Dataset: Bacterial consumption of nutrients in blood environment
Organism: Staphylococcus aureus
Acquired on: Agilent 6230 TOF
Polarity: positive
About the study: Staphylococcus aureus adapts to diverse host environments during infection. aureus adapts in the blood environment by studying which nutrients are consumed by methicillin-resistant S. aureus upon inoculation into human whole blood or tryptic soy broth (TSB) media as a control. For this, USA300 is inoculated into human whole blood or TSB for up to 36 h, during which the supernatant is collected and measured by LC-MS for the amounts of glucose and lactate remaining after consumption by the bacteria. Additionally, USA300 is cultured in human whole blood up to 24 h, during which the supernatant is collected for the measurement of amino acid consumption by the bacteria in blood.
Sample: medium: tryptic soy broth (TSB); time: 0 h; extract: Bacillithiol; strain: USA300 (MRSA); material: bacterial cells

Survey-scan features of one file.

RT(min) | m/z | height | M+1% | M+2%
12.36 | 315.028 | 9.9e4 | - | -
12.36 | 184.549 | 8.6e4 | 23 | -
12.36 | 122.548 | 7.5e4 | - | -
12.36 | 227.087 | 6.0e4 | - | -
12.36 | 135.014 | 5.1e4 | - | -
12.36 | 151.070 | 4.6e4 | - | -
12.40 | 176.041 | 6.1e4 | - | -
12.40 | 193.057 | 6.0e4 | 31 | -
12.40 | 94.571 | 4.3e4 | - | -
12.40 | 175.523 | 3.7e4 | - | -
12.40 | 164.036 | 3.7e4 | - | -
12.41 | 298.013 | 4.9e4 | - | -
12.45 | 242.074 | 1.0e6 | - | -
12.45 | 184.031 | 4.9e5 | - | -
12.45 | 213.056 | 7.9e4 | - | -
12.45 | 289.100 | 4.0e4 | - | -
12.46 | 201.047 | 1.2e6 | 10 | -
12.46 | 143.003 | 8.4e5 | 5 | -
12.46 | 225.058 | 4.8e5 | - | -
12.46 | 84.960 | 2.3e5 | - | -
12.46 | 260.092 | 1.7e5 | - | -
12.46 | 244.094 | 1.5e5 | - | -
12.46 | 192.539 | 1.3e5 | - | -
12.46 | 167.015 | 8.9e4 | - | -
12.46 | 313.990 | 8.2e4 | - | -
12.46 | 203.059 | 5.0e4 | - | -
12.46 | 163.518 | 4.1e4 | - | -
12.48 | 261.104 | 1.7e5 | - | -
12.48 | 208.044 | 1.0e5 | - | -
12.48 | 125.986 | 9.3e4 | - | -
12.48 | 61.008 | 7.2e4 | - | -
12.48 | 272.964 | 6.9e4 | - | -
12.48 | 172.027 | 6.8e4 | 15 | -
12.48 | 275.085 | 6.7e4 | - | -
12.48 | 151.067 | 4.8e4 | - | -
12.50 | 331.006 | 1.5e5 | 13 | -
12.50 | 230.074 | 1.5e5 | - | -
12.51 | 61.029 | 4.2e4 | - | -
12.53 | 265.181 | 5.4e4 | 17 | -
12.53 | 217.044 | 4.1e4 | - | -
12.60 | 189.137 | 4.9e4 | - | -
12.73 | 161.130 | 2.2e6 | 9 | -
12.73 | 144.103 | 1.3e5 | - | -
12.73 | 250.986 | 6.2e4 | - | -
12.78 | 202.158 | 6.0e5 | 12 | -
12.86 | 170.167 | 1.2e5 | - | -
12.88 | 208.183 | 9.1e4 | - | -
12.88 | 294.009 | 7.6e4 | - | -
12.88 | 252.982 | 6.6e4 | - | -
12.88 | 369.066 | 4.0e4 | - | -
12.88 | 174.161 | 3.7e4 | - | -
12.90 | 311.025 | 1.2e5 | 12 | -
12.90 | 292.013 | 7.1e4 | - | -
12.90 | 208.059 | 7.0e4 | - | -
12.91 | 103.122 | 1.8e5 | - | -
12.91 | 144.150 | 6.1e4 | - | -
12.91 | 228.100 | 4.1e4 | - | -
12.93 | 188.178 | 6.8e5 | 11 | -
12.93 | 309.028 | 1.0e5 | - | -
12.93 | 352.051 | 4.7e4 | - | -
12.95 | 231.112 | 5.1e4 | - | -
12.95 | 197.076 | 4.9e4 | - | -
12.95 | 357.220 | 3.9e4 | - | -
12.96 | 122.548 | 5.5e4 | - | -
12.96 | 129.095 | 5.2e4 | - | -
13.00 | 217.157 | 4.0e5 | 13 | -
13.00 | 167.068 | 6.3e4 | - | -
13.03 | 229.205 | 7.6e4 | - | -
13.03 | 300.203 | 7.3e4 | 37 | -
13.05 | 207.066 | 5.7e5 | - | -
13.05 | 179.069 | 4.5e5 | - | -
13.05 | 195.066 | 1.7e5 | - | -
13.05 | 149.020 | 1.7e5 | - | -
13.05 | 253.111 | 6.0e4 | - | -
13.05 | 158.005 | 5.5e4 | - | -
13.05 | 175.023 | 3.8e4 | - | -
13.06 | 117.134 | 1.2e6 | - | -
13.06 | 199.030 | 8.0e4 | - | -
13.06 | 158.166 | 7.4e4 | - | -
13.06 | 221.116 | 5.9e4 | - | -
13.06 | 241.109 | 4.8e4 | - | -
13.08 | 141.109 | 7.1e4 | - | -
13.08 | 239.110 | 4.5e4 | - | -
13.08 | 221.067 | 4.4e4 | - | -
13.10 | 243.184 | 4.4e4 | - | -
13.13 | 224.179 | 6.1e4 | - | -
13.18 | 146.166 | 1.2e7 | 9 | -
13.18 | 129.138 | 2.2e5 | - | -
13.18 | 65.073 | 7.4e4 | - | -
13.18 | 58.065 | 6.0e4 | - | -
13.18 | 51.058 | 5.9e4 | - | -
13.20 | 73.587 | 7.8e5 | - | -
13.20 | 72.081 | 4.5e5 | - | -
13.20 | 112.111 | 8.1e4 | - | -
13.20 | 102.604 | 7.6e4 | - | -
13.21 | 134.125 | 4.7e4 | - | -
13.26 | 160.181 | 1.5e5 | 10 | -
13.26 | 141.104 | 4.8e4 | - | -
13.26 | 156.150 | 4.1e4 | - | -
13.28 | 94.601 | 5.6e4 | - | -
